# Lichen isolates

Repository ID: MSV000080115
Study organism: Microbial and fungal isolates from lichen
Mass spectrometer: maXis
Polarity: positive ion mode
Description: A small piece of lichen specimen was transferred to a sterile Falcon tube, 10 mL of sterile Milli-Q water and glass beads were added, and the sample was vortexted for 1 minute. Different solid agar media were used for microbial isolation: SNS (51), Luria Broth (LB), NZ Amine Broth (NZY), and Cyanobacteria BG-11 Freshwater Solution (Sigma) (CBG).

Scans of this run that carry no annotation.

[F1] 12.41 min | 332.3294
+++ (above 50% of base peak): m/z 284.2973
++ (15-50%): m/z 122.0796 / 131.1049 / 176.1301 / 182.1180 / 219.9609 / 262.0464 / 270.2773 / 273.9709 / 285.2988 / 299.9346 / 302.7815 / 303.8881 / 308.8652

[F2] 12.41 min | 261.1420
+++ (above 50% of base peak): m/z 133.1616 / 158.0032 / 158.9578 / 191.8769 / 231.1088 / 259.1067

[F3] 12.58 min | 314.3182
+++ (above 50% of base peak): m/z 296.2951
++ (15-50%): m/z 297.2935
+ (below 15%): m/z 100.0764 / 118.0648 / 140.0773 / 140.9738 / 160.1546 / 211.8635 / 219.8312 / 228.0121 / 239.8342 / 284.6949 / 293.9024 / 297.2488

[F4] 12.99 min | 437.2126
+++ (above 50% of base peak): m/z 128.0419 / 200.2536 / 207.8614 / 217.1714 / 239.1717 / 285.8106 / 302.3730 / 303.1102 / 321.3218 / 338.1658 / 344.8967 / 355.0536 / 395.8357 / 421.3426

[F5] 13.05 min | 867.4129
+++ (above 50% of base peak): m/z 453.1678
++ (15-50%): m/z 454.1715 / 455.1714
+ (below 15%): m/z 193.9617 / 240.9176 / 286.7879 / 397.2277 / 403.6518 / 412.9901 / 437.1931 / 455.2156 / 455.3864 / 467.8081 / 819.0306

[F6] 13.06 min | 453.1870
+++ (above 50% of base peak): m/z 239.1622
++ (15-50%): m/z 112.0748 / 224.1640 / 227.1867 / 232.0544 / 240.1663 / 240.2200 / 245.1529 / 311.2597 / 346.0073 / 371.1873 / 439.2192
+ (below 15%): m/z 238.9846 / 399.0031

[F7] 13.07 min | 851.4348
+++ (above 50% of base peak): m/z 437.1938
++ (15-50%): m/z 438.1969
+ (below 15%): m/z 439.2037

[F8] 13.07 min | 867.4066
+++ (above 50% of base peak): m/z 453.1694
++ (15-50%): m/z 454.1724 / 455.1714
+ (below 15%): m/z 175.0255 / 220.9040 / 340.3478 / 356.0002 / 360.3470 / 437.1873 / 612.5784 / 760.7712 / 804.6611

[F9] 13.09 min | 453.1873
+++ (above 50% of base peak): m/z 239.1637
++ (15-50%): m/z 134.0061 / 154.0951 / 164.9249 / 167.1484 / 182.9061 / 261.1487 / 356.7853 / 367.7364 / 407.8130 / 412.0280 / 437.3273 / 447.7692 / 450.3242

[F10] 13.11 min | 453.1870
+++ (above 50% of base peak): m/z 239.1609
++ (15-50%): m/z 184.8817 / 212.0057 / 240.1643 / 275.3303 / 311.2772 / 314.9045 / 325.0363 / 392.0009 / 414.8770 / 418.2200 / 429.2240 / 432.8230 / 435.3234

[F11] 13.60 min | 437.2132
+++ (above 50% of base peak): m/z 164.0847 / 184.8894 / 185.8975 / 259.0233 / 275.2174 / 297.7874 / 298.1413 / 321.2182 / 363.3254 / 370.1899 / 398.1792 / 423.9859 / 425.0110 / 435.3524

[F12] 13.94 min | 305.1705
+++ (above 50% of base peak): m/z 303.1388
++ (15-50%): m/z 160.2074 / 267.1747
+ (below 15%): m/z 92.8712 / 149.0256 / 231.0393 / 232.8550 / 237.8778 / 239.2180 / 241.9686 / 255.8875 / 273.2270 / 286.1137 / 287.0638

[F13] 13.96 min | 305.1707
+++ (above 50% of base peak): m/z 303.1361
++ (15-50%): m/z 140.8958 / 147.1219 / 241.1532 / 242.0552 / 253.2232 / 270.8207
+ (below 15%): m/z 170.0736 / 224.8434 / 239.1594 / 262.9557 / 263.8925 / 270.8797 / 277.3016

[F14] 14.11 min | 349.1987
+++ (above 50% of base peak): m/z 49.9374 / 133.1023 / 184.8901 / 243.9050 / 267.0974 / 281.9084 / 282.8717 / 293.2279 / 305.9387 / 306.2486 / 338.7967 / 347.2563

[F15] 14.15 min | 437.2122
+++ (above 50% of base peak): m/z 421.3578
++ (15-50%): m/z 134.1051 / 203.0491 / 249.2895 / 253.0747 / 279.1012 / 303.1214 / 320.8586 / 379.0931 / 384.3113 / 408.8061 / 434.2599 / 435.1689 / 435.2454

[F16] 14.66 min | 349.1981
+++ (above 50% of base peak): m/z 97.9802 / 116.9688 / 139.1179 / 202.1736 / 262.8914 / 281.9078 / 287.1989 / 291.1587 / 291.1893 / 313.0985 / 318.7124 / 347.1761 / 347.2166 / 347.2704

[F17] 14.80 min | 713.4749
+++ (above 50% of base peak): m/z 213.1370 / 227.9518 / 245.1273 / 295.9872 / 337.1272 / 383.7375 / 429.8791 / 456.7286 / 463.1696 / 500.3959 / 508.9266 / 574.3513 / 656.3304 / 709.4327

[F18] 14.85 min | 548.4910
+++ (above 50% of base peak): m/z 219.1746 / 220.1759 / 270.2779
++ (15-50%): m/z 203.1463 / 239.0977 / 269.2148 / 271.2815 / 288.2846
+ (below 15%): m/z 220.0375 / 232.1749 / 272.2932 / 296.0041 / 303.1866 / 457.4048

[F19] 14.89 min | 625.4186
+++ (above 50% of base peak): m/z 130.9613 / 132.9893 / 155.0648 / 168.0989 / 173.0715 / 175.0882 / 199.1033 / 310.9535 / 439.9941 / 549.6805 / 555.3599 / 604.0746 / 611.4147 / 622.3590

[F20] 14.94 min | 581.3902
+++ (above 50% of base peak): m/z 106.0906 / 123.0934 / 169.0811 / 226.9405 / 239.0304 / 243.1559 / 244.1252 / 321.8896 / 423.3147 / 434.9701 / 468.2037 / 517.1632 / 565.1498 / 578.3510

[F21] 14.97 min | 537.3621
+++ (above 50% of base peak): m/z 107.0315 / 153.1230 / 162.9040 / 226.9583 / 250.1951 / 262.1817 / 278.9380 / 290.8971 / 293.1725 / 337.1309 / 387.1252 / 478.9880 / 493.9744 / 503.7361

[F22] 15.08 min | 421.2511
+++ (above 50% of base peak): m/z 419.1812
++ (15-50%): m/z 141.0823 / 184.0702 / 216.9103 / 221.0577 / 227.1620 / 287.1039 / 341.1954 / 346.1838 / 374.9148 / 381.2887 / 390.1814 / 403.2188 / 419.2444

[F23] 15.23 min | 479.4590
+++ (above 50% of base peak): m/z 173.0899 / 225.1449 / 274.1323 / 321.3218 / 423.3716 / 461.4250 / 463.4287 / 472.4548 / 477.4048
++ (15-50%): m/z 135.0723 / 142.9966 / 188.0994 / 431.6594 / 473.5282

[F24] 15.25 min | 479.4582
+++ (above 50% of base peak): m/z 321.3240 / 322.3308 / 421.3683 / 461.4240 / 462.4259
++ (15-50%): m/z 125.1108 / 169.0808 / 225.1342 / 238.0831 / 279.0640 / 354.2100 / 400.8085 / 423.3805 / 463.4211

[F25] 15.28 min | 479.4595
+++ (above 50% of base peak): m/z 225.1397 / 321.3258 / 461.4352 / 462.4340 / 477.4299
++ (15-50%): m/z 142.9489 / 289.3238 / 421.3565 / 422.3510 / 432.2795 / 436.5147 / 465.9531 / 476.7990 / 477.3684

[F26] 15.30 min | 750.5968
+++ (above 50% of base peak): m/z 226.9675 / 250.1827 / 265.1746 / 265.9660 / 335.1497 / 362.9125 / 378.3493 / 397.2312 / 430.9407 / 465.2283 / 472.8058 / 591.6564 / 745.3954 / 748.5450

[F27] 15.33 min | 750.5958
+++ (above 50% of base peak): m/z 226.9497 / 270.9883 / 328.8474 / 335.1756 / 366.9011 / 418.4847 / 462.6823 / 469.3332 / 580.2535 / 586.8016 / 593.7405 / 658.8887 / 705.0886 / 748.9814

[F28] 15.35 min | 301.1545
+++ (above 50% of base peak): m/z 143.0733 / 163.1510 / 201.2582 / 217.7973 / 223.2651 / 224.0360 / 230.9825 / 245.0820 / 253.2621 / 280.8635 / 283.2032 / 298.3417 / 299.2102 / 299.3739

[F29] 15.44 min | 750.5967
+++ (above 50% of base peak): m/z 135.0051 / 450.8011 / 528.4157 / 531.3066 / 555.4438 / 594.2576 / 616.8643 / 671.8958 / 703.4595 / 704.0645 / 715.4986 / 726.2447 / 729.1869 / 732.2374

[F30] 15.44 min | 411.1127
+++ (above 50% of base peak): m/z 137.0338 / 138.9932 / 162.9063 / 230.9301 / 254.1993 / 265.9784 / 282.7834 / 288.7959 / 320.9719 / 330.8199 / 352.6684 / 395.2811 / 409.2237 / 409.2680

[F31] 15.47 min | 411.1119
+++ (above 50% of base peak): m/z 117.0353 / 140.9523 / 211.1857 / 245.1957 / 268.8915 / 290.9307 / 296.9052 / 313.7709 / 349.1601 / 375.7284 / 395.2773 / 408.2983

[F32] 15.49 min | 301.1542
+++ (above 50% of base peak): m/z 245.0754
++ (15-50%): m/z 166.9835 / 175.1147 / 184.8030 / 184.8876 / 199.8231 / 203.8381 / 205.0504 / 211.1485 / 242.1420 / 245.0980 / 247.0945 / 277.2387 / 286.0430

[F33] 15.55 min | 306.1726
+++ (above 50% of base peak): m/z 149.0214 / 257.7268 / 273.0976 / 304.1499
++ (15-50%): m/z 138.0956 / 148.9181 / 163.9542 / 172.1558 / 223.1268 / 236.0508 / 248.2430 / 253.1716 / 291.0827 / 304.2089

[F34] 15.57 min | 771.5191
+++ (above 50% of base peak): m/z 158.9673 / 200.8647 / 226.9490 / 227.9632 / 245.0238 / 336.2461 / 363.9242 / 566.4686 / 566.7386 / 571.1821 / 571.3629 / 572.6957 / 631.5619 / 683.8439

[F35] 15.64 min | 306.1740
+++ (above 50% of base peak): m/z 149.0236
++ (15-50%): m/z 54.9739 / 175.1123 / 179.0639 / 198.1137 / 209.0227 / 212.8237 / 212.9224 / 213.2362 / 217.0956 / 219.9908 / 235.1295 / 266.9897 / 286.2959

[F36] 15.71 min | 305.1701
+++ (above 50% of base peak): m/z 149.0229
++ (15-50%): m/z 78.9422 / 100.9494 / 158.0957 / 178.9038 / 195.9509 / 196.9664 / 199.8877 / 253.0617 / 263.9021 / 280.8725 / 285.2187 / 285.2759

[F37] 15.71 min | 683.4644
+++ (above 50% of base peak): m/z 138.9089 / 227.1262 / 228.1351 / 265.9689 / 273.1314 / 288.2958 / 301.1456 / 364.9510 / 381.0326 / 542.6293 / 546.0609 / 617.0775 / 623.4072 / 639.3904

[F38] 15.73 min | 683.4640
+++ (above 50% of base peak): m/z 199.0891 / 217.1390 / 243.1120 / 254.0978 / 284.2278 / 320.8578 / 336.9295 / 462.8778 / 568.3659 / 599.3532 / 612.7092 / 659.0654 / 663.6464 / 681.2712

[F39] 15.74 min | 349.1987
+++ (above 50% of base peak): m/z 128.1071 / 149.9379 / 199.0611 / 209.8228 / 324.1174 / 347.1213

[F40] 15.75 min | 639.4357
+++ (above 50% of base peak): m/z 115.0841 / 129.9858 / 154.0970 / 173.0739 / 262.8842 / 270.9840 / 327.8760 / 333.0134 / 383.2224 / 430.9106 / 478.7562 / 485.2494 / 499.8385 / 554.3277

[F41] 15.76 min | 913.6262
+++ (above 50% of base peak): m/z 184.8919 / 226.9668 / 265.9685 / 388.2806 / 401.9246 / 481.3945 / 487.9230 / 512.1049 / 571.1779 / 572.3010 / 669.8385 / 761.4708 / 805.3804 / 839.6609

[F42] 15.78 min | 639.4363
+++ (above 50% of base peak): m/z 121.0679 / 155.0747 / 216.9192 / 226.9481 / 362.1124 / 369.2676 / 394.7197 / 469.2544 / 482.0766 / 513.2908 / 553.2914 / 564.6854 / 593.3655 / 636.9465

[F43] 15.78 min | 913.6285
+++ (above 50% of base peak): m/z 158.9577 / 165.0907 / 216.9192 / 263.8826 / 289.9065 / 458.8703 / 546.6794 / 571.3071 / 705.0180 / 783.7435 / 822.7635 / 910.6005 / 911.5557

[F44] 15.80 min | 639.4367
+++ (above 50% of base peak): m/z 158.9626 / 237.1014 / 243.1120 / 306.1114 / 328.0384 / 340.1960 / 363.2720 / 387.4263 / 456.3028 / 465.7426 / 494.6552 / 555.3125 / 562.3841 / 637.8456

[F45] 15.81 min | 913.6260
+++ (above 50% of base peak): m/z 158.9626 / 461.0042 / 507.1405 / 596.6908 / 746.0134 / 781.9221 / 827.6741 / 855.3399 / 910.6540

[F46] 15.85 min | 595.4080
+++ (above 50% of base peak): m/z 226.9490 / 259.1096 / 298.2992 / 328.8933 / 346.2171 / 347.1559 / 354.9633 / 509.2729 / 510.2662 / 525.7062 / 541.2389 / 563.8356 / 574.0502 / 593.5253

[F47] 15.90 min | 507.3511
+++ (above 50% of base peak): m/z 183.0995 / 381.1712 / 421.2137 / 505.3348
++ (15-50%): m/z 199.1033 / 244.1311 / 255.1237 / 287.1512 / 356.4424 / 371.1632 / 391.4209 / 422.2254 / 447.1998 / 480.8102

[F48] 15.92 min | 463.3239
+++ (above 50% of base peak): m/z 377.1945
++ (15-50%): m/z 90.0559 / 144.0789 / 184.8756 / 188.0663 / 214.1635 / 215.0878 / 243.1211 / 316.3247 / 329.2301 / 378.1926 / 423.3995 / 442.0373 / 461.3287

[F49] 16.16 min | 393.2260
+++ (above 50% of base peak): m/z 46.0728 / 114.1255 / 141.8210 / 149.0160 / 251.1688 / 262.8492 / 298.9324 / 325.2368 / 332.1321 / 377.3315 / 390.2929 / 390.3273 / 391.1753 / 391.2765

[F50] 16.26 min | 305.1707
+++ (above 50% of base peak): m/z 136.9828 / 140.0702 / 147.1123 / 149.0244 / 159.1360 / 167.0350 / 176.9208 / 203.9461 / 221.9876 / 229.2368 / 265.1777 / 289.3005 / 303.1378 / 303.2493

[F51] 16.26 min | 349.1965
+++ (above 50% of base peak): m/z 91.9986 / 149.0207 / 200.0651 / 255.8843 / 273.9216 / 342.2812

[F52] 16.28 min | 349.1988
+++ (above 50% of base peak): m/z 132.0454 / 202.0829 / 207.0301 / 216.0647 / 227.0902 / 230.0796 / 233.1434 / 284.1609 / 294.2400 / 304.2622 / 312.9819 / 327.7792 / 337.6901

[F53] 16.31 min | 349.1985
+++ (above 50% of base peak): m/z 169.8685 / 170.0631 / 216.0584 / 272.1290 / 294.7864 / 296.1343 / 304.2585 / 309.1920 / 325.8973 / 342.1631 / 347.0548 / 347.1883

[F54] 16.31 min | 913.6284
+++ (above 50% of base peak): m/z 129.9951 / 350.8470 / 446.8969 / 497.2617 / 528.8646 / 563.5179 / 597.0911 / 653.6101 / 765.0624 / 790.8582 / 841.0872 / 864.9485

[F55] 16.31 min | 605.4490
+++ (above 50% of base peak): m/z 173.0772 / 174.0836 / 315.2217 / 437.2389 / 526.3411 / 590.4023 / 603.4159
++ (15-50%): m/z 243.2611 / 498.7585 / 544.7454 / 553.5884 / 603.2433 / 603.3704

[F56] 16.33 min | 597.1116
+++ (above 50% of base peak): m/z 156.1521 / 228.9594 / 241.1115 / 276.1591 / 377.1765 / 414.7745 / 435.2641 / 474.1084 / 481.2814 / 489.3622 / 496.8444 / 546.8235 / 549.9089 / 595.3930

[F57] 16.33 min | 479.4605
+++ (above 50% of base peak): m/z 461.4264
++ (15-50%): m/z 321.3268 / 371.1554 / 421.3675 / 462.4290 / 463.4214 / 476.8077
+ (below 15%): m/z 104.0706 / 141.1083 / 225.1457 / 262.7683 / 315.0802 / 391.2278 / 477.3141

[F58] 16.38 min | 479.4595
+++ (above 50% of base peak): m/z 225.1406 / 423.3726 / 461.4273 / 462.4283 / 477.3180
++ (15-50%): m/z 96.1234 / 125.1070 / 227.1593 / 258.8186 / 399.3363 / 421.3636 / 463.4141 / 470.7350 / 477.3945

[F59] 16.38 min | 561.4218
+++ (above 50% of base peak): m/z 173.0797 / 219.9728 / 226.9494 / 245.0808 / 303.1385 / 312.3171 / 362.8707 / 455.3306 / 492.4277 / 501.4296 / 526.3143 / 558.4886 / 559.4109

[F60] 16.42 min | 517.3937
+++ (above 50% of base peak): m/z 143.0112 / 175.0886 / 271.9852 / 301.1358 / 333.2108 / 381.4063 / 438.4392 / 474.2761 / 474.7903 / 475.2657 / 479.7078 / 483.3195 / 486.4619 / 510.8015

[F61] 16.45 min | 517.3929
+++ (above 50% of base peak): m/z 117.9481 / 174.1180 / 226.9518 / 329.2297 / 369.1917 / 421.2452 / 457.3374 / 474.2610 / 474.7632 / 475.2714 / 476.2481 / 513.2150 / 515.2723 / 515.3589

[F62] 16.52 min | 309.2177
+++ (above 50% of base peak): m/z 111.1199 / 138.0188 / 153.1622 / 158.9024 / 214.1695 / 221.1578 / 239.1746 / 239.2731 / 242.0240 / 249.2513 / 254.9489 / 289.8556 / 295.8020 / 307.1547

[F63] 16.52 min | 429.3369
+++ (above 50% of base peak): m/z 226.9486
++ (15-50%): m/z 195.1326 / 212.0949 / 219.2646 / 279.2004 / 312.2990 / 347.8003 / 370.9676 / 384.9702 / 386.8156 / 389.1482 / 397.9285 / 422.2786 / 427.4750

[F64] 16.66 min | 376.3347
+++ (above 50% of base peak): m/z 113.9831 / 156.1324 / 157.1059 / 161.1382 / 162.7947 / 169.1042 / 203.2020 / 237.1649 / 255.0698 / 267.2168 / 334.2645 / 344.1689 / 367.3236 / 372.8447

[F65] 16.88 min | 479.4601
+++ (above 50% of base peak): m/z 158.9627 / 421.3591 / 441.2935 / 461.4333 / 462.4372 / 477.4262
++ (15-50%): m/z 195.0993 / 313.0735 / 366.6983 / 371.1595 / 373.3560 / 407.8242 / 445.2911 / 473.0519

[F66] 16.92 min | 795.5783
+++ (above 50% of base peak): m/z 208.1372 / 226.9503 / 703.4243
++ (15-50%): m/z 128.9536 / 158.9606 / 170.0582 / 227.7418 / 232.9750 / 265.9661 / 308.0129 / 313.1831 / 337.2299 / 455.3148 / 792.7443

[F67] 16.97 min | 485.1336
+++ (above 50% of base peak): m/z 169.1251 / 169.1613 / 384.7444 / 407.2701 / 418.7082 / 468.2679 / 471.8929 / 481.4542 / 482.2944 / 482.4269 / 483.2622
++ (15-50%): m/z 333.2032 / 431.2712 / 455.2711

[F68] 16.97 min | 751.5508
+++ (above 50% of base peak): m/z 200.9445 / 208.8930 / 217.1042 / 233.2348 / 291.1485 / 320.7373 / 409.2769 / 430.9138 / 444.8675 / 464.3701 / 497.9772 / 646.3245 / 659.4755 / 743.7552

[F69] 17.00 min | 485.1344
+++ (above 50% of base peak): m/z 65.0708 / 129.0531 / 158.9681 / 207.1765 / 248.9536 / 266.9604 / 339.3386 / 359.3538 / 360.1352 / 400.2201 / 426.3137 / 453.7823 / 482.2882 / 482.8013

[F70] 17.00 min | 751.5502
+++ (above 50% of base peak): m/z 181.0990 / 184.0734 / 208.2264 / 276.9377 / 279.8500 / 542.4172 / 575.8940 / 591.3470 / 599.4962 / 645.4754 / 677.4811 / 688.8005 / 737.7595 / 747.5603

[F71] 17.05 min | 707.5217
+++ (above 50% of base peak): m/z 173.1190 / 227.1266 / 227.9552 / 309.1914 / 369.2609 / 384.1711 / 437.1733 / 440.1329 / 518.2505 / 551.4050 / 643.3989 / 688.5342 / 705.1382 / 705.4849

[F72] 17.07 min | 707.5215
+++ (above 50% of base peak): m/z 161.0652 / 199.1262 / 355.1217 / 421.2291 / 468.1049 / 478.8015 / 507.8414 / 620.3906 / 642.9192 / 651.4557 / 692.8911 / 694.6578 / 703.7254 / 705.5225

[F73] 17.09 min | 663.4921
+++ (above 50% of base peak): m/z 173.0773 / 205.1621 / 229.7409 / 291.2137 / 311.2916 / 312.2615 / 430.9209 / 444.8475 / 494.3341 / 529.2738 / 605.3736 / 605.8683 / 627.9993 / 650.3344

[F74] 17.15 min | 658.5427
+++ (above 50% of base peak): m/z 221.1405 / 254.9622 / 258.9405 / 271.2701 / 300.9630 / 310.7997 / 316.8712 / 441.2776 / 459.9036 / 551.1057 / 592.7949 / 609.8568 / 634.7297 / 656.3773

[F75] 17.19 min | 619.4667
+++ (above 50% of base peak): m/z 163.1427 / 173.0819 / 282.8940 / 321.7820 / 367.2891 / 452.1376 / 453.8702 / 481.4344 / 505.2869 / 547.0471 / 568.6082 / 599.4557 / 617.4221 / 617.5717

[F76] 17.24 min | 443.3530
+++ (above 50% of base peak): m/z 149.0473 / 176.0693 / 441.2998 / 441.6572
++ (15-50%): m/z 184.8867 / 263.9020 / 329.3810 / 348.8851 / 355.0723 / 374.3025 / 401.2711 / 403.3949 / 404.7592 / 441.3561

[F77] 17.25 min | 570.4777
+++ (above 50% of base peak): m/z 79.9996 / 127.1471 / 200.9498 / 217.1098 / 226.9558 / 230.9181 / 232.9763 / 246.8628 / 252.8843 / 296.9088 / 308.9073 / 431.3244 / 499.8214 / 553.4508

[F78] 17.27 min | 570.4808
+++ (above 50% of base peak): m/z 173.0846 / 369.1949 / 431.2335
++ (15-50%): m/z 122.9850 / 183.2099 / 227.2401 / 241.1116 / 242.7492 / 257.9833 / 344.0396 / 372.2491 / 462.2617 / 532.5371 / 553.4194

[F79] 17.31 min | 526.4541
+++ (above 50% of base peak): m/z 133.0866 / 184.8940 / 291.7497 / 315.2855 / 327.1994 / 391.9096 / 400.9684 / 412.8639 / 428.2919 / 456.3076 / 507.9303 / 509.4012 / 511.4143 / 523.9970

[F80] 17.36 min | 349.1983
+++ (above 50% of base peak): m/z 216.0617 / 222.7922 / 322.3400 / 347.2150
++ (15-50%): m/z 149.0282 / 153.0493 / 164.9045 / 175.0517 / 177.8913 / 231.0789 / 232.8279 / 275.1982 / 278.0417 / 335.8208

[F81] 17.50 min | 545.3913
+++ (above 50% of base peak): m/z 158.9714 / 211.0993 / 226.9584 / 237.0038 / 302.9203 / 318.2790 / 371.1752 / 418.2277 / 449.2271 / 480.4268 / 500.3472 / 501.1928 / 511.3239 / 511.8045

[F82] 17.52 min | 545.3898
+++ (above 50% of base peak): m/z 149.1300 / 157.1013 / 172.1512 / 186.1229 / 272.9999 / 302.9042 / 370.7878 / 404.1510 / 452.8026 / 461.4066 / 512.3121 / 516.2805 / 541.8165 / 542.3884

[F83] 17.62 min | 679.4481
+++ (above 50% of base peak): m/z 173.0741 / 537.4628 / 654.1545 / 677.3833 / 677.4386
++ (15-50%): m/z 205.8718 / 220.1615 / 221.0572 / 226.9577 / 373.8252 / 471.1015 / 619.5121 / 643.4327 / 663.4468

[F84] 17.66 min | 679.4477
+++ (above 50% of base peak): m/z 128.1637 / 146.1159 / 153.1552 / 226.9509 / 279.2276 / 323.1837 / 332.3284 / 379.2416 / 610.9630 / 627.2902 / 640.4234 / 653.1330 / 677.4219 / 677.4309

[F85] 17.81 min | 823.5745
+++ (above 50% of base peak): m/z 217.1036 / 362.9162
++ (15-50%): m/z 153.9344 / 196.9861 / 226.9506 / 236.1528 / 265.9612 / 292.9546 / 362.2341 / 439.1559 / 537.7958 / 573.2694 / 689.8657 / 780.1104

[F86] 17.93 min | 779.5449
+++ (above 50% of base peak): m/z 197.9706 / 226.9501 / 376.2462 / 376.3234 / 622.4690 / 642.3990 / 642.9238
++ (15-50%): m/z 279.1343 / 337.8624 / 441.3023 / 456.2995 / 606.4943 / 699.0338 / 777.5800

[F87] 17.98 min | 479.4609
+++ (above 50% of base peak): m/z 321.3225 / 461.4277 / 462.4332
++ (15-50%): m/z 150.9687 / 170.0689 / 219.2006 / 225.1407 / 364.6633 / 371.1645 / 375.2748 / 406.1793 / 412.3275 / 421.3616 / 441.2866

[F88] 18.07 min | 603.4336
+++ (above 50% of base peak): m/z 129.9878 / 173.0791
++ (15-50%): m/z 128.9559 / 154.0977 / 185.1065 / 200.9419 / 232.9799 / 243.1625 / 269.9574 / 325.2554 / 469.9254 / 570.3624 / 599.8767 / 600.0668

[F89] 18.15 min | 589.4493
+++ (above 50% of base peak): m/z 63.9025 / 85.8880 / 173.0744 / 197.0785 / 211.1112 / 261.1359 / 278.2442 / 352.1912 / 587.4146 / 587.5527
++ (15-50%): m/z 351.1536 / 455.3190 / 476.0618 / 550.9657

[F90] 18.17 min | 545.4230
+++ (above 50% of base peak): m/z 171.1487 / 173.0758 / 175.0359 / 370.6771 / 385.2835 / 399.2032 / 403.9075 / 419.3521 / 516.1094 / 527.5162 / 543.3888 / 543.4352
++ (15-50%): m/z 349.2390 / 502.4020

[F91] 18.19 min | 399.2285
+++ (above 50% of base peak): m/z 86.8944 / 156.1376 / 178.1196 / 271.2668 / 283.2797 / 311.1437 / 312.2998 / 317.2985 / 349.8047 / 366.2722 / 378.8685 / 397.0649 / 397.3238 / 397.3550
